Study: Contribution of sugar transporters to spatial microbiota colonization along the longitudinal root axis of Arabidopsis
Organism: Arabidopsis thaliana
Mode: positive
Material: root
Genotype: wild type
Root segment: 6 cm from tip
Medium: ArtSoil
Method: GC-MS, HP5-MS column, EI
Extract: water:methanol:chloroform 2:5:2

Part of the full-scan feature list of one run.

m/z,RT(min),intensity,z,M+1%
157.066,12.97,4.5e3,-,-
117.034,12.97,3.5e3,-,-
155.055,12.97,3.2e3,-,-
127.023,12.99,4.9e3,-,-
197.127,13.00,5.3e3,1,17
212.149,13.00,2.9e3,1,19
155.079,13.00,3.0e3,-,-
147.170,13.01,4.4e3,-,-
131.081,13.04,3.7e3,-,-
117.068,13.07,5.4e3,-,-
62.014,13.13,1.7e4,-,-
126.029,13.13,1.2e4,-,-
140.046,13.13,1.1e4,-,-
86.014,13.13,5.9e3,-,-
160.072,13.13,2.5e4,-,-
78.034,13.13,2.2e4,-,-
143.055,13.13,2.2e4,-,-
131.061,13.13,2.1e4,-,-
142.051,13.13,1.9e4,-,-
144.043,13.13,1.8e4,-,-
114.036,13.13,1.5e4,-,-
159.064,13.13,1.5e4,-,-
88.025,13.13,1.4e4,-,-
90.040,13.13,1.4e4,-,-
115.041,13.13,1.3e4,-,-
99.018,13.13,1.3e4,-,-
145.050,13.13,1.3e4,-,-
207.099,13.13,1.3e4,1,17
158.063,13.13,1.1e4,-,-
87.020,13.13,1.1e4,-,-
64.021,13.13,9.4e3,-,-
93.038,13.13,8.4e3,-,-
150.050,13.13,7.0e3,-,-
65.036,13.13,6.6e3,-,-
98.014,13.13,5.1e3,-,-
132.039,13.13,4.7e3,-,-
141.053,13.13,4.0e3,-,-
80.012,13.13,3.8e3,-,-
222.081,13.13,3.4e3,-,-
203.087,13.13,2.2e4,-,-
317.134,13.13,2.2e4,1,31
229.102,13.13,1.5e4,1,26
422.205,13.13,1.4e4,1,39
104.053,13.13,1.3e4,-,-
221.081,13.13,1.3e4,-,-
306.141,13.13,1.2e4,-,-
61.008,13.13,1.0e4,-,-
113.036,13.13,1.0e4,-,-
134.041,13.13,9.3e3,-,-
291.119,13.13,9.3e3,1,34
395.182,13.13,7.5e3,1,36
305.133,13.13,6.5e3,-,-
207.029,13.13,6.1e3,1,25
81.032,13.13,6.1e3,-,-
175.056,13.13,5.7e3,-,-
161.076,13.13,5.4e3,1,15
72.038,13.13,5.3e3,-,-
151.037,13.13,5.0e3,-,-
83.050,13.13,3.7e3,-,-
148.172,13.13,3.2e3,-,-
242.109,13.13,3.1e3,-,-
201.109,13.13,3.1e3,-,-
407.180,13.13,2.8e3,1,27
135.042,13.14,3.3e3,-,-
174.108,13.15,2.2e4,1,21
126.016,13.19,3.0e3,-,-
221.079,13.19,1.4e4,1,23
651.131,13.19,1.2e4,1,63
400.976,13.19,8.2e3,1,42
474.994,13.19,8.0e3,1,47
355.063,13.19,5.6e3,-,-
341.011,13.19,4.9e3,1,37
458.962,13.19,4.2e3,-,-
281.046,13.19,4.1e3,-,-
563.060,13.19,3.6e3,-,-
489.045,13.19,3.4e3,1,48
392.167,13.23,1.1e4,1,33
302.119,13.23,8.1e3,1,23
89.040,13.23,7.7e3,-,-
217.103,13.23,5.3e3,-,-
129.056,13.23,3.3e3,-,-
295.077,13.25,9.9e3,1,24
279.045,13.25,3.6e3,-,-
305.136,13.27,4.4e3,1,34
217.069,13.29,2.5e4,1,19
394.178,13.29,7.6e3,-,-
189.074,13.29,4.7e3,1,20
333.133,13.29,4.4e3,-,-
221.081,13.29,3.6e3,1,26
133.039,13.29,3.5e3,-,-
395.180,13.29,3.4e3,-,-
319.149,13.29,3.2e3,1,33
205.104,13.29,1.3e4,-,-
117.034,13.29,8.0e3,-,-
204.096,13.30,2.8e3,-,-
117.070,13.30,1.1e4,-,-
116.063,13.30,5.2e3,-,-
259.113,13.36,4.5e3,-,-
349.163,13.37,4.6e3,1,28
100.057,13.38,1.2e4,-,-
341.122,13.38,6.5e3,1,34
186.096,13.38,6.1e3,-,-
188.091,13.38,4.2e3,-,-
99.036,13.38,3.5e3,-,-
100.021,13.38,4.2e3,-,-
103.056,13.39,1.4e4,-,-
143.052,13.39,5.2e3,-,-
245.099,13.39,5.2e3,-,-
307.153,13.39,1.3e4,1,30
131.035,13.39,1.2e4,-,-
157.066,13.39,6.7e3,-,-
393.172,13.39,6.1e3,-,-
206.105,13.39,3.2e3,-,-
347.148,13.39,3.1e3,-,-
205.105,13.39,1.4e4,-,-
319.151,13.39,9.7e3,1,31
129.069,13.39,9.5e3,-,-
117.036,13.39,8.7e3,-,-
221.083,13.39,6.5e3,-,-
129.036,13.39,5.9e3,-,-
305.136,13.39,4.8e3,-,-
511.216,13.39,4.7e3,1,44
277.143,13.39,4.0e3,-,-
306.142,13.39,3.1e3,-,-
421.167,13.39,2.8e3,1,45
394.179,13.40,8.8e3,1,42
266.078,13.40,4.0e3,-,-
211.001,13.41,4.9e3,-,-
241.046,13.41,3.2e3,-,-
315.099,13.41,1.2e4,1,23
445.144,13.41,8.2e3,1,39
370.118,13.41,6.3e3,1,33
387.138,13.41,3.7e3,1,36
314.093,13.41,2.9e3,-,-
373.087,13.41,2.8e3,1,38
276.107,13.43,4.4e3,1,25
227.117,13.43,3.1e3,-,-
155.096,13.43,1.6e4,-,-
392.171,13.43,1.4e4,-,-
302.122,13.43,1.2e4,-,-
245.147,13.43,1.1e4,-,-
173.108,13.43,4.9e3,-,-
139.066,13.43,3.8e3,-,-
116.053,13.43,3.5e3,-,-
77.022,13.45,1.9e4,-,-
185.054,13.45,3.3e3,-,-
220.082,13.45,2.5e4,-,-
163.062,13.45,2.3e4,1,17
117.035,13.45,1.9e4,-,-
360.158,13.45,1.2e4,-,-
151.037,13.45,1.2e4,-,-
89.041,13.45,1.1e4,1,12
205.099,13.45,1.1e4,-,-
130.062,13.45,1.1e4,-,-
101.040,13.45,1.1e4,-,-
75.104,13.45,1.0e4,-,-
99.026,13.45,1.0e4,-,-
72.039,13.45,8.1e3,-,-
115.013,13.45,6.3e3,-,-
118.998,13.45,6.0e3,-,-
103.014,13.45,5.1e3,-,-
361.159,13.45,5.1e3,-,-
239.055,13.45,5.1e3,-,-
128.060,13.45,4.7e3,-,-
109.031,13.45,4.1e3,-,-
67.054,13.45,3.7e3,-,-
95.047,13.45,3.7e3,-,-
101.004,13.45,3.0e3,-,-
345.134,13.45,2.4e4,1,33
243.105,13.45,2.4e4,-,-
317.140,13.45,2.4e4,-,-
113.041,13.45,2.3e4,1,13
318.146,13.45,2.2e4,-,-
221.082,13.45,2.0e4,1,21
231.087,13.45,1.8e4,-,-
331.149,13.45,1.7e4,-,-
103.056,13.45,1.6e4,1,11
255.085,13.45,1.6e4,1,23
435.184,13.45,1.5e4,1,42
155.055,13.45,1.5e4,-,-
204.095,13.45,1.5e4,-,-
189.077,13.45,1.5e4,-,-
150.050,13.45,1.5e4,-,-
159.066,13.45,1.3e4,1,20
319.136,13.45,1.3e4,-,-
215.089,13.45,1.3e4,1,25
291.123,13.45,1.3e4,-,-
271.116,13.45,1.2e4,-,-
81.034,13.45,1.2e4,-,-
347.145,13.45,9.8e3,1,29
177.074,13.45,9.7e3,1,16
142.047,13.45,9.1e3,-,-
207.034,13.45,8.4e3,-,-
230.107,13.45,8.0e3,-,-
244.108,13.45,8.0e3,-,-
105.033,13.45,7.8e3,-,-
362.145,13.45,7.6e3,1,28
61.012,13.45,7.5e3,-,-
111.026,13.45,7.4e3,1,16
127.052,13.45,7.3e3,-,-
